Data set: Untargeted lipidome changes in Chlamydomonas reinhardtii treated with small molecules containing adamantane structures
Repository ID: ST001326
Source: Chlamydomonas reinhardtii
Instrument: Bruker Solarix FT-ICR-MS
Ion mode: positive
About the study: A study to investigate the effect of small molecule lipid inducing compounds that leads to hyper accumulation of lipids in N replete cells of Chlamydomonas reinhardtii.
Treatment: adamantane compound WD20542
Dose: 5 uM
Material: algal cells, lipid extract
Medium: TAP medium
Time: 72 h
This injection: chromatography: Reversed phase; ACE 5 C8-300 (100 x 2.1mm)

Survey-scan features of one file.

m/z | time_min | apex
762.800 | 28.12 | 2.5e6
1004.651 | 28.12 | 2.0e6
1597.295 | 28.12 | 1.8e6
978.828 | 28.13 | 4.9e6
1004.753 | 28.13 | 4.7e6
381.806 | 28.13 | 3.5e6
740.582 | 28.13 | 2.0e6
1656.998 | 28.15 | 4.5e6
902.714 | 28.15 | 2.7e6
760.571 | 28.15 | 2.1e6
736.897 | 28.15 | 1.9e6
876.550 | 28.16 | 5.5e6
1928.127 | 28.16 | 4.4e6
902.761 | 28.16 | 4.1e6
978.744 | 28.16 | 3.5e6
1596.295 | 28.16 | 2.9e6
876.628 | 28.17 | 6.2e6
850.622 | 28.17 | 5.3e6
438.381 | 28.17 | 2.8e6
438.391 | 28.17 | 2.2e6
736.733 | 28.18 | 6.2e6
850.550 | 28.18 | 5.1e6
1658.010 | 28.18 | 4.4e6
425.374 | 28.18 | 2.5e6
821.654 | 28.19 | 6.1e6
184.400 | 28.19 | 5.9e6
1923.986 | 28.19 | 3.2e6
438.360 | 28.19 | 3.1e6
425.354 | 28.19 | 2.7e6
1569.285 | 28.19 | 2.3e6
425.383 | 28.19 | 2.0e6
903.718 | 28.19 | 1.8e6
795.462 | 28.20 | 2.6e6
397.323 | 28.20 | 2.0e6
184.397 | 28.21 | 6.2e6
246.199 | 28.21 | 2.8e6
824.685 | 28.21 | 2.7e6
153.975 | 28.21 | 2.2e6
903.791 | 28.21 | 1.9e6
736.856 | 28.22 | 2.4e6
903.765 | 28.22 | 2.4e6
794.459 | 28.23 | 4.8e6
824.721 | 28.23 | 4.4e6
153.980 | 28.25 | 3.8e6
740.552 | 28.26 | 1.9e6
1399.996 | 28.28 | 3.5e6
184.143 | 28.28 | 3.4e6
245.512 | 28.29 | 6.0e6
1148.939 | 28.29 | 2.7e6
737.087 | 28.29 | 2.0e6
758.515 | 28.30 | 5.8e6
153.983 | 28.30 | 3.6e6
397.313 | 28.30 | 2.7e6
930.523 | 28.31 | 4.5e6
153.982 | 28.31 | 4.1e6
1398.993 | 28.31 | 3.8e6
153.977 | 28.31 | 2.2e6
1122.926 | 28.31 | 2.0e6
369.292 | 28.32 | 8.0e6
762.362 | 28.32 | 3.1e6
737.326 | 28.33 | 2.6e6
1399.912 | 28.33 | 2.2e6
1149.939 | 28.33 | 2.1e6
737.845 | 28.33 | 2.0e6
931.525 | 28.35 | 2.4e6
184.141 | 28.36 | 3.8e6
736.765 | 28.38 | 6.8e6
1032.575 | 28.38 | 6.5e6
736.219 | 28.38 | 2.4e6
822.612 | 28.38 | 2.2e6
736.299 | 28.39 | 5.2e6
369.300 | 28.39 | 3.0e6
758.575 | 28.39 | 2.5e6
736.197 | 28.39 | 1.8e6
1752.395 | 28.40 | 8.2e6
930.611 | 28.40 | 6.0e6
1458.873 | 28.40 | 3.1e6
822.661 | 28.40 | 2.6e6
1398.911 | 28.40 | 2.1e6
516.424 | 28.41 | 5.1e6
516.441 | 28.41 | 4.1e6
344.290 | 28.41 | 1.8e6
1006.578 | 28.42 | 6.0e6
503.417 | 28.42 | 4.7e6
1753.269 | 28.42 | 3.6e6
245.885 | 28.42 | 2.2e6
1034.579 | 28.42 | 2.1e6
1630.063 | 28.42 | 1.9e6
1751.390 | 28.43 | 6.5e6
1725.376 | 28.43 | 6.0e6
503.434 | 28.43 | 4.2e6
1726.249 | 28.44 | 4.5e6
872.523 | 28.44 | 2.3e6
905.783 | 28.44 | 1.9e6
878.712 | 28.46 | 7.1e6
931.612 | 28.46 | 3.6e6
646.153 | 28.46 | 2.6e6
245.859 | 28.47 | 6.6e6
245.558 | 28.47 | 4.1e6
368.824 | 28.47 | 3.9e6
734.581 | 28.47 | 3.2e6
368.351 | 28.47 | 2.2e6
930.581 | 28.48 | 6.3e6
878.644 | 28.49 | 4.0e6
879.714 | 28.49 | 3.9e6
1472.951 | 28.49 | 3.5e6
736.284 | 28.49 | 2.4e6
646.179 | 28.49 | 2.3e6
645.713 | 28.49 | 1.9e6
646.645 | 28.49 | 1.8e6
245.869 | 28.50 | 6.0e6
1923.996 | 28.50 | 2.9e6
439.367 | 28.50 | 2.3e6
1928.156 | 28.51 | 4.2e6
1150.952 | 28.51 | 2.9e6
736.702 | 28.52 | 5.3e6
821.609 | 28.52 | 4.4e6
381.326 | 28.52 | 2.4e6
397.297 | 28.53 | 5.1e6
795.523 | 28.53 | 3.0e6
736.773 | 28.54 | 3.2e6
852.702 | 28.54 | 2.9e6
853.758 | 28.54 | 2.2e6
736.729 | 28.56 | 7.8e6
1124.939 | 28.56 | 2.1e6
1944.859 | 28.57 | 3.0e6
872.530 | 28.57 | 2.2e6
1932.245 | 28.59 | 4.9e6
794.520 | 28.60 | 5.8e6
245.516 | 28.60 | 4.0e6
762.415 | 28.60 | 3.8e6
245.874 | 28.60 | 3.7e6
931.606 | 28.60 | 3.5e6
184.141 | 28.60 | 2.9e6
153.984 | 28.60 | 2.0e6
368.804 | 28.61 | 6.4e6
184.397 | 28.62 | 3.1e6
930.608 | 28.63 | 5.5e6
1471.970 | 28.63 | 3.6e6
1612.010 | 28.63 | 3.1e6
368.759 | 28.63 | 2.2e6
1936.431 | 28.64 | 5.6e6
739.496 | 28.64 | 2.5e6
184.404 | 28.64 | 2.0e6
254.206 | 28.64 | 2.0e6
794.599 | 28.67 | 6.3e6
368.818 | 28.67 | 5.3e6
1398.915 | 28.67 | 1.8e6
736.759 | 28.68 | 2.6e6
381.801 | 28.68 | 1.8e6
736.364 | 28.69 | 7.7e6
1035.894 | 28.69 | 7.5e6
184.160 | 28.70 | 5.6e6
1034.810 | 28.70 | 5.0e6
1035.689 | 28.70 | 3.1e6
821.633 | 28.70 | 2.7e6
245.875 | 28.70 | 2.5e6
763.651 | 28.70 | 2.1e6
758.552 | 28.71 | 5.9e6
1036.864 | 28.71 | 2.8e6
368.829 | 28.71 | 2.5e6
758.462 | 28.71 | 2.1e6
930.544 | 28.72 | 2.6e6
1127.954 | 28.72 | 2.0e6
820.645 | 28.73 | 1.9e6
1936.456 | 28.74 | 5.6e6
1928.122 | 28.74 | 4.3e6
736.784 | 28.74 | 1.9e6
368.270 | 28.77 | 5.0e6
1152.966 | 28.77 | 3.2e6
1126.949 | 28.77 | 2.5e6
184.148 | 28.78 | 6.8e6
245.521 | 28.78 | 4.2e6
1458.871 | 28.79 | 2.8e6
1471.938 | 28.79 | 2.2e6
381.299 | 28.80 | 3.6e6
871.546 | 28.80 | 2.9e6
369.298 | 28.80 | 2.0e6
739.561 | 28.81 | 2.4e6
1459.876 | 28.82 | 2.6e6
710.551 | 28.83 | 8.1e6
710.560 | 28.83 | 6.8e6
930.443 | 28.85 | 2.5e6
645.996 | 28.85 | 2.1e6
645.066 | 28.85 | 1.8e6
1944.874 | 28.87 | 3.0e6
1923.999 | 28.87 | 2.9e6
184.396 | 28.87 | 2.4e6
736.711 | 28.88 | 2.5e6
880.807 | 28.90 | 1.9e6
737.680 | 28.93 | 2.0e6
871.493 | 28.93 | 1.8e6
368.263 | 28.94 | 3.2e6
931.610 | 28.95 | 2.5e6
245.521 | 28.95 | 2.0e6
821.635 | 28.95 | 1.9e6
245.551 | 28.97 | 5.0e6
368.336 | 28.97 | 4.7e6
645.980 | 28.97 | 1.9e6
245.557 | 28.97 | 1.9e6
784.566 | 28.99 | 1.9e6
711.558 | 29.00 | 3.7e6
734.472 | 29.01 | 2.4e6
930.554 | 29.05 | 2.9e6
930.520 | 29.05 | 2.1e6
1212.956 | 29.08 | 2.4e6
736.716 | 29.08 | 2.2e6
645.537 | 29.08 | 2.0e6
245.541 | 29.09 | 3.4e6
794.638 | 29.13 | 4.7e6
954.869 | 29.13 | 2.6e6
663.438 | 29.13 | 2.1e6
794.594 | 29.14 | 4.3e6
758.567 | 29.14 | 2.6e6
734.581 | 29.15 | 2.7e6
368.311 | 29.17 | 5.0e6
1944.910 | 29.17 | 2.9e6
550.619 | 29.17 | 2.4e6
871.475 | 29.17 | 1.8e6
710.532 | 29.18 | 5.9e6
735.539 | 29.18 | 2.7e6
1215.027 | 29.19 | 1.9e6
1932.312 | 29.20 | 5.0e6
1213.020 | 29.20 | 4.3e6
645.064 | 29.20 | 1.9e6
1940.678 | 29.21 | 4.7e6
1924.033 | 29.21 | 2.9e6
645.528 | 29.21 | 2.4e6
739.585 | 29.24 | 2.9e6
760.559 | 29.24 | 1.9e6
1940.719 | 29.25 | 4.5e6
871.511 | 29.25 | 1.9e6
1214.025 | 29.27 | 3.9e6
758.538 | 29.28 | 3.0e6
930.534 | 29.30 | 2.3e6
795.640 | 29.30 | 2.3e6
663.433 | 29.31 | 2.7e6
735.563 | 29.32 | 2.7e6
711.561 | 29.33 | 3.4e6
734.581 | 29.33 | 2.2e6
1928.166 | 29.34 | 4.3e6
734.536 | 29.36 | 5.0e6
739.562 | 29.36 | 3.1e6
645.542 | 29.39 | 2.7e6
368.269 | 29.39 | 1.9e6
1212.745 | 29.40 | 1.8e6
368.269 | 29.42 | 1.9e6
1264.767 | 29.43 | 2.0e6
1936.490 | 29.44 | 5.7e6
550.589 | 29.44 | 3.3e6
758.510 | 29.44 | 1.9e6
551.606 | 29.45 | 2.7e6
645.086 | 29.45 | 2.0e6
646.014 | 29.45 | 1.8e6
646.038 | 29.49 | 1.9e6
551.592 | 29.50 | 2.1e6
784.568 | 29.50 | 2.0e6
645.519 | 29.51 | 2.2e6
1936.455 | 29.53 | 5.6e6
663.399 | 29.53 | 2.1e6
550.561 | 29.53 | 2.1e6
750.593 | 29.53 | 1.9e6
550.603 | 29.56 | 4.5e6
645.575 | 29.56 | 2.8e6
663.411 | 29.56 | 1.8e6
788.599 | 29.59 | 2.7e6
734.578 | 29.62 | 2.5e6
802.630 | 29.62 | 2.3e6
1212.986 | 29.63 | 3.5e6
1214.021 | 29.64 | 3.1e6
645.443 | 29.68 | 2.6e6
794.578 | 29.69 | 2.1e6
1944.896 | 29.72 | 2.9e6
802.559 | 29.74 | 1.9e6
1213.987 | 29.75 | 3.1e6
1936.489 | 29.79 | 5.6e6
646.101 | 29.79 | 1.9e6
1213.011 | 29.80 | 3.3e6
663.411 | 29.80 | 2.2e6
550.609 | 29.81 | 2.7e6
1932.315 | 29.82 | 5.0e6
1924.019 | 29.82 | 2.9e6
794.608 | 29.82 | 2.0e6
1928.156 | 29.84 | 4.4e6
551.612 | 29.87 | 1.8e6
1932.355 | 29.90 | 5.1e6
645.505 | 29.90 | 2.7e6
803.606 | 29.90 | 2.0e6
1212.983 | 29.91 | 3.0e6
550.604 | 29.93 | 3.0e6
551.603 | 29.95 | 1.9e6
802.604 | 29.96 | 3.3e6
1936.525 | 30.00 | 5.7e6
1944.938 | 30.00 | 2.9e6
803.623 | 30.05 | 2.1e6
750.566 | 30.09 | 3.2e6
550.599 | 30.13 | 2.5e6
802.600 | 30.14 | 3.8e6
645.546 | 30.14 | 2.5e6
751.570 | 30.14 | 1.9e6
646.012 | 30.14 | 1.8e6
764.591 | 30.16 | 3.0e6
1186.950 | 30.18 | 2.1e6
1188.022 | 30.22 | 2.9e6
736.449 | 30.22 | 2.2e6
751.587 | 30.22 | 2.0e6
738.575 | 30.23 | 5.2e6
1928.194 | 30.24 | 4.3e6
724.570 | 30.25 | 3.8e6
1212.974 | 30.25 | 2.5e6
764.574 | 30.26 | 2.7e6
751.569 | 30.27 | 2.0e6
724.546 | 30.28 | 3.7e6
1187.014 | 30.28 | 2.7e6
802.601 | 30.31 | 4.3e6
663.409 | 30.33 | 1.9e6
734.533 | 30.34 | 3.0e6
763.586 | 30.36 | 6.8e6
803.605 | 30.36 | 2.8e6
663.396 | 30.40 | 2.1e6
645.566 | 30.42 | 2.8e6
646.032 | 30.42 | 2.2e6
751.590 | 30.43 | 2.0e6
802.570 | 30.44 | 5.1e6
763.572 | 30.45 | 6.8e6
1932.340 | 30.45 | 5.0e6
645.527 | 30.47 | 2.0e6
803.573 | 30.48 | 3.2e6
735.558 | 30.50 | 1.9e6
725.550 | 30.50 | 1.8e6
802.615 | 30.53 | 4.7e6
1944.925 | 30.53 | 3.0e6
663.397 | 30.53 | 2.4e6
550.607 | 30.53 | 2.1e6
645.512 | 30.54 | 2.7e6
645.043 | 30.54 | 1.9e6
1924.050 | 30.55 | 3.1e6
751.570 | 30.57 | 2.2e6
734.532 | 30.60 | 2.6e6
802.601 | 30.62 | 5.1e6
764.575 | 30.62 | 2.5e6
1928.182 | 30.63 | 4.2e6
724.546 | 30.63 | 3.9e6
764.589 | 30.63 | 2.4e6
802.511 | 30.66 | 3.4e6
738.557 | 30.66 | 3.4e6
1928.166 | 30.67 | 4.2e6
1944.909 | 30.67 | 2.9e6
738.575 | 30.68 | 3.5e6
803.606 | 30.69 | 3.3e6
724.490 | 30.72 | 2.0e6
724.546 | 30.73 | 4.0e6
1924.085 | 30.76 | 3.0e6
1944.945 | 30.76 | 2.9e6
763.983 | 30.76 | 1.8e6
803.514 | 30.77 | 2.0e6
645.064 | 30.78 | 2.3e6
645.991 | 30.79 | 2.0e6
724.569 | 30.81 | 3.7e6
1924.047 | 30.82 | 2.9e6
663.424 | 30.83 | 1.9e6
1936.535 | 30.84 | 5.5e6
1940.729 | 30.84 | 4.6e6
1928.188 | 30.84 | 4.3e6
663.409 | 30.85 | 2.3e6
644.995 | 30.85 | 1.9e6
1932.357 | 30.87 | 5.2e6
645.024 | 30.87 | 1.8e6
725.574 | 30.88 | 2.0e6
803.615 | 30.92 | 3.1e6
1944.974 | 30.93 | 3.0e6
751.570 | 30.93 | 2.4e6
1940.761 | 30.95 | 4.5e6
663.396 | 30.97 | 2.2e6
645.094 | 30.98 | 1.9e6
751.588 | 30.99 | 2.7e6
724.545 | 31.01 | 3.5e6
776.556 | 31.03 | 2.1e6
750.583 | 31.06 | 5.4e6
802.608 | 31.07 | 5.0e6
1936.566 | 31.09 | 5.4e6
725.571 | 31.12 | 1.9e6
1924.066 | 31.13 | 3.0e6
645.495 | 31.13 | 2.6e6
776.598 | 31.15 | 2.6e6
738.573 | 31.16 | 3.4e6
663.423 | 31.17 | 2.3e6
764.587 | 31.19 | 2.3e6
645.469 | 31.20 | 2.6e6
645.934 | 31.20 | 2.1e6
645.502 | 31.24 | 2.8e6
663.412 | 31.24 | 2.3e6
764.600 | 31.24 | 2.2e6
645.521 | 31.25 | 1.9e6
750.498 | 31.26 | 2.8e6
751.586 | 31.27 | 2.3e6
1932.421 | 31.29 | 5.0e6
1928.261 | 31.29 | 4.3e6
1936.595 | 31.32 | 5.5e6
1945.006 | 31.32 | 2.9e6
